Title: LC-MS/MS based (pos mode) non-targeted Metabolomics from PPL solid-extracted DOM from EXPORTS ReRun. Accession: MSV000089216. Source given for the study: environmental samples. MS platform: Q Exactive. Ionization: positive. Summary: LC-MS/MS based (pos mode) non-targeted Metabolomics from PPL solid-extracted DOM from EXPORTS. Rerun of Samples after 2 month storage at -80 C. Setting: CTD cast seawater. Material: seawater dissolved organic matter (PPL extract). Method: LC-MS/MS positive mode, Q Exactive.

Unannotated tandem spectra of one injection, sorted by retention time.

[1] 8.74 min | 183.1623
56.943 : 2, 57.071 : 10, 72.938 : 7, 74.097 : 100, 81.071 : 2, 90.948 : 3, 113.964 : 16, 118.968 : 2, 131.974 : 8, 141.958 : 3, 155.085 : 2, 155.974 : 3, 159.969 : 5, 177.956 : 2

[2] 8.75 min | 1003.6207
74.097 : 63, 147.185 : 13, 183.162 : 100, 185.160 : 25, 219.799 : 9, 219.824 : 9, 278.347 : 6, 292.226 : 7, 294.226 : 7, 401.292 : 29, 403.290 : 37, 405.291 : 6, 747.890 : 6

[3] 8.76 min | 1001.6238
74.097 : 45, 147.186 : 13, 179.209 : 5, 183.162 : 100, 185.159 : 11, 239.304 : 6, 292.228 : 6, 401.294 : 43, 403.290 : 13, 526.940 : 6, 703.063 : 6, 753.691 : 6

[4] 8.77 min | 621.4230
74.097 : 100, 147.186 : 10, 183.162 : 50, 185.159 : 13

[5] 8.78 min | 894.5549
74.097 : 74, 147.185 : 14, 183.162 : 100, 185.159 : 30, 292.228 : 7, 294.225 : 5, 401.294 : 16, 403.290 : 22, 405.289 : 5

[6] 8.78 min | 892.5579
74.097 : 69, 147.186 : 16, 183.162 : 100, 185.160 : 11, 292.228 : 7, 294.225 : 2, 341.084 : 2, 401.294 : 23, 403.292 : 14

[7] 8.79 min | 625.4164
74.097 : 100, 75.100 : 4, 147.186 : 9, 183.162 : 25, 184.164 : 3, 185.160 : 35, 221.966 : 5

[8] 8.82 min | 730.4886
74.097 : 87, 147.186 : 13, 183.162 : 100, 185.159 : 20, 292.228 : 7, 294.226 : 4, 401.293 : 3, 403.291 : 3

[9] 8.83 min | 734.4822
74.097 : 100, 75.100 : 2, 147.186 : 12, 183.162 : 52, 184.166 : 3, 185.159 : 50, 294.225 : 3, 303.323 : 2

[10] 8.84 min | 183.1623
56.943 : 3, 57.071 : 11, 72.938 : 8, 74.097 : 100, 90.948 : 3, 95.086 : 2, 113.964 : 16, 131.974 : 7, 141.959 : 3, 148.977 : 2, 155.975 : 4, 159.969 : 5, 177.956 : 2

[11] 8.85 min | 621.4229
74.097 : 100, 147.186 : 11, 183.162 : 54, 185.159 : 13

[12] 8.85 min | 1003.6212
74.097 : 70, 110.113 : 6, 147.186 : 11, 183.162 : 100, 183.994 : 5, 185.159 : 28, 195.034 : 6, 249.060 : 7, 292.227 : 6, 401.292 : 25, 403.291 : 36, 950.392 : 6

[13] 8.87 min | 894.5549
74.097 : 92, 147.186 : 18, 155.056 : 2, 183.162 : 100, 185.159 : 30, 215.112 : 3, 292.227 : 8, 294.225 : 6, 303.305 : 3, 303.340 : 6, 401.294 : 19, 403.291 : 31, 405.290 : 4, 408.661 : 3, 757.896 : 3

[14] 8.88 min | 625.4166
57.071 : 4, 74.097 : 100, 75.100 : 4, 141.831 : 2, 147.186 : 9, 183.162 : 22, 185.159 : 34, 221.967 : 6, 509.737 : 2

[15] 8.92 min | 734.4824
74.097 : 100, 147.186 : 15, 183.162 : 53, 184.165 : 4, 185.159 : 48, 292.228 : 3, 294.225 : 3, 403.291 : 2

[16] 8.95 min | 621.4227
74.097 : 100, 147.186 : 11, 183.162 : 59, 185.159 : 14

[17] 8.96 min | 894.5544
74.097 : 71, 107.901 : 2, 147.186 : 17, 183.162 : 100, 184.165 : 2, 185.159 : 31, 221.981 : 2, 292.228 : 8, 294.224 : 6, 401.293 : 20, 403.291 : 27, 405.285 : 4, 610.146 : 2

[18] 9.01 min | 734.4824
74.097 : 100, 75.100 : 3, 147.186 : 13, 183.162 : 46, 184.166 : 2, 185.159 : 47, 294.225 : 3, 303.313 : 2

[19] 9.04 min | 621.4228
57.071 : 2, 74.097 : 100, 147.186 : 10, 183.162 : 57, 185.159 : 13

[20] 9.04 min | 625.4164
74.097 : 100, 75.100 : 5, 147.186 : 9, 183.162 : 24, 185.160 : 34, 219.251 : 8, 219.278 : 3, 303.326 : 3, 306.196 : 2, 309.299 : 3

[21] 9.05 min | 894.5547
69.025 : 2, 74.097 : 83, 87.055 : 2, 99.861 : 2, 102.050 : 2, 141.131 : 2, 147.185 : 16, 183.162 : 100, 184.166 : 3, 185.159 : 31, 188.121 : 2, 292.228 : 8, 294.226 : 5, 303.324 : 9, 401.294 : 19, 403.290 : 27, 405.287 : 6, 621.235 : 2

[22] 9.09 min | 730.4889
74.097 : 83, 147.186 : 13, 183.162 : 100, 185.159 : 20, 219.096 : 3, 292.228 : 7, 294.225 : 4, 401.296 : 3, 403.290 : 3

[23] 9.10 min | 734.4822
57.071 : 2, 74.097 : 100, 75.101 : 2, 147.186 : 14, 183.162 : 55, 184.166 : 4, 185.159 : 50, 294.226 : 3, 405.288 : 2

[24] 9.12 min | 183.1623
56.943 : 2, 57.071 : 10, 72.938 : 8, 74.097 : 100, 81.070 : 2, 90.948 : 4, 105.034 : 64, 113.964 : 18, 118.967 : 3, 131.974 : 8, 137.002 : 2, 141.958 : 2, 155.085 : 3, 155.974 : 4, 159.969 : 4, 168.093 : 2

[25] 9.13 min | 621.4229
74.097 : 100, 147.186 : 11, 183.162 : 57, 185.159 : 13, 216.938 : 6

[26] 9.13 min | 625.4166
57.071 : 2, 74.097 : 100, 75.100 : 3, 86.892 : 2, 100.977 : 2, 147.186 : 8, 175.815 : 2, 183.162 : 29, 185.160 : 36, 281.135 : 2, 303.316 : 4, 303.347 : 3, 322.276 : 2

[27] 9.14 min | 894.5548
73.108 : 2, 74.097 : 88, 114.865 : 2, 147.186 : 18, 183.162 : 100, 185.160 : 30, 292.228 : 9, 294.224 : 7, 303.334 : 6, 401.293 : 17, 403.291 : 20, 405.289 : 3, 451.679 : 3

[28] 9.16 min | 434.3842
57.071 : 10, 74.097 : 100, 149.937 : 4, 276.251 : 4

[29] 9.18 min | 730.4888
74.097 : 100, 147.186 : 14, 183.162 : 96, 185.159 : 19, 292.229 : 6, 294.225 : 3, 401.295 : 3, 403.291 : 3

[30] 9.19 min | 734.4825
74.097 : 100, 75.100 : 2, 147.185 : 15, 183.162 : 49, 184.166 : 3, 185.159 : 45, 219.080 : 5, 294.224 : 2
